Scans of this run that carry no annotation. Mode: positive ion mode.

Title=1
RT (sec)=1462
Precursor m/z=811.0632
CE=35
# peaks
{305.151, 199}  {331.035, 780}
{337.037, 833}  {349.000, 705}
{456.921, 385}  {474.877, 202}
{666.043, 184}  {679.767, 436}
{680.511, 449}  {736.331, 893}
{736.988, 999}  {792.945, 606}
{793.917, 260}  {801.752, 244}

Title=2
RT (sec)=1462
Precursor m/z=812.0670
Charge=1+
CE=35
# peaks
{305.060, 140}  {331.035, 541}
{337.067, 648}  {348.987, 578}
{457.087, 240}  {680.064, 473}
{722.564, 118}  {736.586, 999}
{737.547, 238}  {788.098, 157}
{792.883, 390}  {793.956, 182}
{801.740, 453}  {802.387, 257}

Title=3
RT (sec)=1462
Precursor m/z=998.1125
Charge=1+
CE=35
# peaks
{810.816, 999}

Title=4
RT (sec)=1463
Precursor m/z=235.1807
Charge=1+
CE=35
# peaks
{86.083, 999}  {87.045, 511}
{166.164, 60}

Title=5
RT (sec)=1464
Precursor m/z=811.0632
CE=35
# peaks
{331.022, 607}  {337.035, 715}
{349.023, 521}  {456.955, 402}
{679.770, 438}  {680.511, 414}
{722.517, 190}  {736.283, 999}
{736.912, 784}  {737.552, 258}
{787.998, 289}  {793.031, 484}
{794.051, 230}  {801.706, 316}

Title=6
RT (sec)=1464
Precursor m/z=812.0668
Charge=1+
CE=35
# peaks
{305.017, 120}  {331.042, 371}
{337.029, 487}  {349.015, 326}
{456.925, 189}  {474.991, 127}
{680.076, 475}  {722.593, 150}
{736.624, 999}  {737.495, 214}
{788.046, 132}  {792.935, 269}
{801.755, 404}  {802.389, 263}

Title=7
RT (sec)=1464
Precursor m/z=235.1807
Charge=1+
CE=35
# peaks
{86.039, 999}  {87.053, 52}

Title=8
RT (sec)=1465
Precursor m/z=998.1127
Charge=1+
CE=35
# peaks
{331.210, 186}  {699.509, 53}
{810.870, 999}  {953.358, 50}
{972.659, 65}  {979.069, 55}
{980.111, 211}  {980.830, 47}

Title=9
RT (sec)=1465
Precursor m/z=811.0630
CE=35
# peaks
{331.051, 254}  {336.989, 288}
{349.030, 214}  {457.126, 113}
{665.761, 84}  {680.031, 572}
{681.035, 104}  {722.605, 111}
{736.556, 999}  {737.515, 199}
{787.859, 106}  {792.909, 214}
{793.931, 116}  {802.107, 182}

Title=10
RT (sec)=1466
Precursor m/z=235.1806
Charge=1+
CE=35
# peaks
{86.049, 999}  {87.093, 55}

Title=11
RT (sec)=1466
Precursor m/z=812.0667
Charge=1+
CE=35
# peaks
{305.104, 67}  {331.066, 235}
{337.084, 307}  {349.042, 218}
{457.166, 100}  {665.878, 75}
{679.866, 322}  {680.546, 239}
{722.753, 101}  {736.643, 999}
{737.588, 298}  {788.141, 135}
{793.138, 199}  {802.031, 618}

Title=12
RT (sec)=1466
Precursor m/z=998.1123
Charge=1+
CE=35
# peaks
{331.086, 449}  {629.262, 45}
{810.803, 999}  {979.228, 213}
{980.315, 115}

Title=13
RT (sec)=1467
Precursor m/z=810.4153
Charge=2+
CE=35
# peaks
{331.031, 219}  {337.026, 280}
{349.014, 175}  {665.928, 159}
{680.069, 842}  {681.106, 172}
{723.088, 137}  {736.287, 774}
{737.056, 999}  {788.386, 185}
{793.013, 235}  {801.877, 227}
{1164.424, 276}  {1165.491, 162}

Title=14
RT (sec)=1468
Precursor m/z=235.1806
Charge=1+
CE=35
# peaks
{86.074, 999}  {87.081, 62}

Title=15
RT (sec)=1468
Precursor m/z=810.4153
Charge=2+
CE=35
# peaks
{331.065, 139}  {337.029, 162}
{349.012, 124}  {666.154, 118}
{680.021, 515}  {681.047, 105}
{723.082, 75}  {736.603, 999}
{737.511, 202}  {788.066, 164}
{793.022, 149}  {802.130, 275}
{1164.396, 159}  {1165.428, 118}

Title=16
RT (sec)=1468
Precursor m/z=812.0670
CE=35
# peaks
{331.026, 113}  {332.147, 84}
{337.033, 109}  {338.032, 87}
{349.019, 89}  {666.947, 116}
{679.878, 101}  {680.857, 602}
{723.554, 95}  {736.648, 297}
{737.458, 999}  {788.901, 146}
{794.153, 207}  {802.842, 788}

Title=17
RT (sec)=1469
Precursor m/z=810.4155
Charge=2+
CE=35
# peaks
{331.065, 118}  {337.148, 136}
{349.048, 94}  {679.803, 293}
{680.503, 289}  {722.601, 112}
{736.554, 999}  {737.518, 207}
{793.020, 136}  {801.714, 129}
{1065.412, 90}  {1164.433, 201}
{1165.465, 109}  {1221.452, 93}

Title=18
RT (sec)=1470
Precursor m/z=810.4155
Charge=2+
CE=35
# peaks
{331.089, 160}  {337.071, 205}
{348.994, 148}  {665.818, 121}
{680.034, 772}  {681.061, 251}
{722.627, 169}  {736.371, 999}
{737.072, 991}  {788.128, 285}
{793.052, 201}  {802.048, 459}
{1164.431, 261}  {1165.480, 217}

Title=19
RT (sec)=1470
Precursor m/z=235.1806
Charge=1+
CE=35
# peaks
{86.013, 999}  {87.136, 60}

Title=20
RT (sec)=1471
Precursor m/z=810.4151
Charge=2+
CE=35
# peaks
{666.181, 213}  {679.872, 563}
{680.556, 445}  {722.581, 190}
{736.266, 999}  {736.904, 728}
{737.557, 261}  {788.105, 283}
{793.078, 163}  {801.727, 205}
{1065.390, 139}  {1164.453, 336}
{1165.503, 210}  {1221.466, 128}

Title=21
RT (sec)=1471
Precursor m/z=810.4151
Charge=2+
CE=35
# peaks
{336.977, 114}  {666.099, 262}
{680.056, 795}  {681.090, 119}
{722.336, 113}  {723.122, 118}
{736.350, 990}  {737.073, 999}
{788.103, 274}  {801.900, 498}
{1065.342, 124}  {1164.417, 296}
{1165.469, 194}  {1221.434, 127}

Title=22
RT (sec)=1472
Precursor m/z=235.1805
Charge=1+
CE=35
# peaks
{86.031, 999}  {87.034, 52}

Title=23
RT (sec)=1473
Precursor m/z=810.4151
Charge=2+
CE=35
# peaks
{665.851, 119}  {680.093, 724}
{681.027, 170}  {722.565, 160}
{736.327, 859}  {737.003, 999}
{738.009, 109}  {788.069, 262}
{793.078, 137}  {801.734, 384}
{1065.426, 111}  {1164.451, 290}
{1165.474, 183}  {1221.462, 123}

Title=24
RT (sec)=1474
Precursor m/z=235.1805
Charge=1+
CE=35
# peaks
{86.043, 999}  {87.097, 60}

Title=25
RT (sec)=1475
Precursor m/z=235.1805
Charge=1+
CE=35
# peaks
{86.057, 999}  {87.131, 60}

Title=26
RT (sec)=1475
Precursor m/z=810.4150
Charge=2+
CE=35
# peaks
{666.044, 197}  {679.872, 521}
{680.532, 429}  {722.369, 127}
{723.089, 121}  {736.352, 992}
{737.053, 999}  {738.015, 124}
{788.246, 301}  {792.923, 119}
{802.144, 516}  {1065.493, 153}
{1164.400, 325}  {1165.474, 205}

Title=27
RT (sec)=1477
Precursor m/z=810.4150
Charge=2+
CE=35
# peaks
{666.036, 137}  {679.837, 306}
{680.591, 321}  {722.404, 75}
{723.051, 80}  {736.570, 999}
{737.521, 217}  {787.801, 112}
{788.581, 96}  {793.309, 92}
{801.803, 325}  {1065.419, 72}
{1164.378, 199}  {1165.437, 128}

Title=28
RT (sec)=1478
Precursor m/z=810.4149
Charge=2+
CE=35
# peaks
{666.035, 201}  {679.822, 499}
{680.552, 390}  {722.535, 213}
{736.285, 889}  {737.005, 999}
{787.905, 188}  {788.623, 111}
{793.831, 98}  {801.820, 188}
{1065.365, 131}  {1164.413, 309}
{1165.484, 176}  {1222.482, 101}

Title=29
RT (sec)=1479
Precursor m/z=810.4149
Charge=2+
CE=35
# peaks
{666.041, 116}  {680.031, 456}
{681.111, 88}  {722.753, 144}
{736.549, 999}  {737.592, 258}
{788.074, 144}  {793.080, 79}
{801.695, 272}  {802.484, 84}
{1065.444, 71}  {1164.419, 167}
{1165.473, 143}  {1221.462, 61}

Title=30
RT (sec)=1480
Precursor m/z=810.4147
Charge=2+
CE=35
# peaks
{666.230, 144}  {679.797, 297}
{680.593, 297}  {722.728, 131}
{736.505, 999}  {737.482, 251}
{788.049, 160}  {793.629, 72}
{801.839, 130}  {1065.407, 89}
{1164.483, 179}  {1165.527, 115}
{1221.550, 91}  {1222.554, 51}

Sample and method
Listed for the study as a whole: Jatropha curcas, blank sample
Acquired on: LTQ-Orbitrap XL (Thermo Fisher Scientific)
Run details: isolate: KDRI2022_SE15_JC0004; dev stage: stage 4; tissue: fruit; organism: Jatropha curcas
Dataset: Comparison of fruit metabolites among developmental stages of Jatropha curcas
